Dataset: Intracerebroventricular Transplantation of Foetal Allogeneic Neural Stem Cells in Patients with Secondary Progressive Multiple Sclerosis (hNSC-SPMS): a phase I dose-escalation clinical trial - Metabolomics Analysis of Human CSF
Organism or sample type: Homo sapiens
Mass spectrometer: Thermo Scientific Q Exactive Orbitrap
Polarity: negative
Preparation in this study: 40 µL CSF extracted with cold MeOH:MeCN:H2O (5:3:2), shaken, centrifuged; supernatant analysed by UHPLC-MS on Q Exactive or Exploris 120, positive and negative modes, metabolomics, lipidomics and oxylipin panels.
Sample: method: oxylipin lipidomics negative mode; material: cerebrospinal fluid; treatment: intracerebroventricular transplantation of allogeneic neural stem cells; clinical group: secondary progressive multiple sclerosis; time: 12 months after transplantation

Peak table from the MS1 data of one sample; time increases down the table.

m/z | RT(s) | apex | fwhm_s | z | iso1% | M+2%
690.030 | 324 | 2.2e4 | 3 | - | - | -
735.035 | 324 | 5.9e4 | 3 | 1 | 60 | 32
527.020 | 324 | 4.5e4 | 3 | - | - | -
689.030 | 324 | 3.1e4 | 3 | - | - | -
529.018 | 324 | 2.1e4 | 1 | - | - | -
123.055 | 325 | 4.1e4 | 17 | - | - | -
576.997 | 325 | 3.7e4 | 3 | 1 | 45 | -
703.108 | 325 | 2.3e4 | 4 | - | - | -
655.068 | 325 | 2.3e4 | 7 | 1 | 67 | -
537.077 | 325 | 2.1e4 | 6 | - | - | -
439.283 | 325 | 4.7e4 | 3 | - | - | -
599.321 | 325 | 2.6e4 | 3 | - | - | -
659.082 | 325 | 2.5e4 | 6 | - | - | -
223.376 | 326 | 9.3e4 | 2 | - | - | -
313.657 | 326 | 2.6e4 | 3 | - | - | -
433.011 | 326 | 1.8e5 | 3 | 1 | 35 | 24
271.228 | 326 | 1.3e5 | 3 | 1 | 21 | -
451.023 | 326 | 1.3e5 | 3 | 1 | 35 | 22
591.050 | 326 | 4.8e4 | 4 | 1 | 47 | -
569.067 | 326 | 3.3e4 | 4 | 1 | 48 | 37
773.095 | 326 | 3.0e4 | 2 | 1 | 72 | 63
676.108 | 326 | 2.5e4 | 2 | - | - | -
649.089 | 327 | 1.3e5 | 2 | 1 | 59 | 65
493.070 | 327 | 1.2e5 | 3 | 1 | 39 | 19
505.051 | 327 | 6.1e4 | 4 | 1 | 38 | 28
537.114 | 327 | 3.9e4 | 4 | 1 | 39 | -
215.009 | 327 | 2.4e4 | 15 | - | - | -
595.101 | 327 | 2.4e5 | 3 | 1 | 55 | 37
573.090 | 327 | 4.1e4 | 3 | 1 | 47 | 66
457.317 | 327 | 3.1e4 | 2 | - | - | -
369.301 | 327 | 2.8e4 | 2 | - | - | -
146.982 | 327 | 4.4e4 | 15 | - | - | -
659.402 | 327 | 3.6e4 | 3 | 1 | 46 | -
138.055 | 327 | 2.1e4 | 16 | - | - | -
227.201 | 328 | 1.0e5 | 2 | 1 | 13 | -
295.189 | 328 | 4.3e4 | 2 | - | - | -
581.049 | 329 | 3.1e5 | 3 | 1 | 53 | 34
490.996 | 329 | 1.8e5 | 3 | 1 | 42 | 33
739.088 | 329 | 1.6e5 | 3 | 1 | 50 | 44
717.105 | 329 | 1.0e5 | 3 | 1 | 63 | 48
649.035 | 329 | 8.3e4 | 3 | 1 | 54 | 40
734.096 | 329 | 7.1e4 | 3 | 1 | 60 | 40
761.132 | 329 | 5.1e4 | 3 | 1 | 55 | -
641.107 | 329 | 4.9e4 | 3 | 1 | 46 | 35
307.047 | 329 | 4.6e4 | 3 | - | - | -
755.133 | 329 | 3.7e4 | 2 | 1 | 53 | 38
489.278 | 329 | 3.1e4 | 5 | 1 | 38 | -
121.039 | 329 | 2.9e4 | 16 | - | - | -
107.024 | 329 | 2.4e4 | 14 | - | - | -
233.028 | 329 | 4.5e4 | 3 | - | - | -
585.047 | 329 | 3.1e4 | 2 | - | - | -
748.147 | 329 | 2.8e4 | 3 | 1 | 77 | -
216.124 | 329 | 2.1e4 | 14 | - | - | -
721.129 | 330 | 1.6e5 | 3 | 1 | 65 | 86
159.008 | 330 | 3.9e4 | 3 | - | - | -
568.362 | 330 | 1.2e5 | 3 | 1 | 26 | -
433.332 | 330 | 7.0e4 | 3 | 1 | 31 | -
137.026 | 330 | 5.3e4 | 7 | - | - | -
597.080 | 330 | 4.2e4 | 3 | 1 | 45 | -
149.071 | 330 | 2.4e4 | 16 | - | - | -
498.093 | 330 | 5.5e4 | 11 | - | - | -
685.417 | 330 | 3.0e4 | 3 | - | - | -
248.960 | 331 | 6.2e4 | 15 | - | - | -
395.220 | 331 | 2.5e4 | 2 | - | - | -
327.233 | 331 | 1.8e5 | 2 | 1 | 20 | -
659.027 | 331 | 1.0e5 | 3 | 1 | 58 | 43
731.067 | 331 | 8.3e4 | 4 | 1 | 59 | 58
323.220 | 331 | 6.4e4 | 3 | 1 | 22 | -
297.244 | 331 | 6.3e4 | 5 | - | - | -
691.428 | 331 | 5.7e4 | 4 | 1 | 33 | -
585.510 | 331 | 4.7e4 | 2 | 1 | 38 | -
187.097 | 331 | 3.5e4 | 17 | - | - | -
351.252 | 331 | 3.5e4 | 3 | - | - | -
643.086 | 331 | 3.2e4 | 2 | 1 | 62 | -
474.192 | 331 | 3.0e4 | 3 | - | - | -
613.541 | 331 | 2.2e4 | 2 | - | - | -
299.259 | 331 | 3.5e4 | 3 | - | - | -
156.894 | 331 | 2.4e4 | 7 | - | - | -
222.684 | 331 | 2.4e4 | 4 | - | - | -
655.068 | 332 | 6.0e4 | 2 | 1 | 53 | 32
352.286 | 332 | 2.2e4 | 2 | - | - | -
431.033 | 333 | 1.7e5 | 7 | - | - | -
649.054 | 333 | 7.7e4 | 2 | 1 | 50 | 67
433.030 | 333 | 4.3e4 | 8 | - | - | -
659.082 | 333 | 4.1e4 | 2 | 1 | 68 | 44
523.026 | 333 | 2.2e4 | 2 | - | - | -
301.023 | 333 | 3.1e5 | 3 | - | - | -
497.093 | 333 | 1.4e5 | 11 | - | - | -
282.995 | 333 | 8.7e4 | 5 | - | - | -
499.090 | 333 | 8.4e4 | 7 | - | - | -
343.053 | 333 | 3.1e4 | 5 | - | - | -
717.444 | 333 | 3.0e4 | 4 | 1 | 43 | -
102.955 | 333 | 3.1e4 | 16 | - | - | -
739.087 | 334 | 1.7e5 | 2 | 1 | 66 | 44
557.060 | 334 | 1.5e5 | 3 | 1 | 50 | 58
490.997 | 334 | 2.5e5 | 3 | 1 | 44 | 29
785.093 | 334 | 8.8e4 | 2 | 1 | 59 | 47
649.034 | 334 | 7.2e4 | 2 | 1 | 54 | -
755.133 | 334 | 5.0e4 | 2 | 1 | 53 | 54
627.056 | 334 | 3.7e4 | 3 | 1 | 40 | -
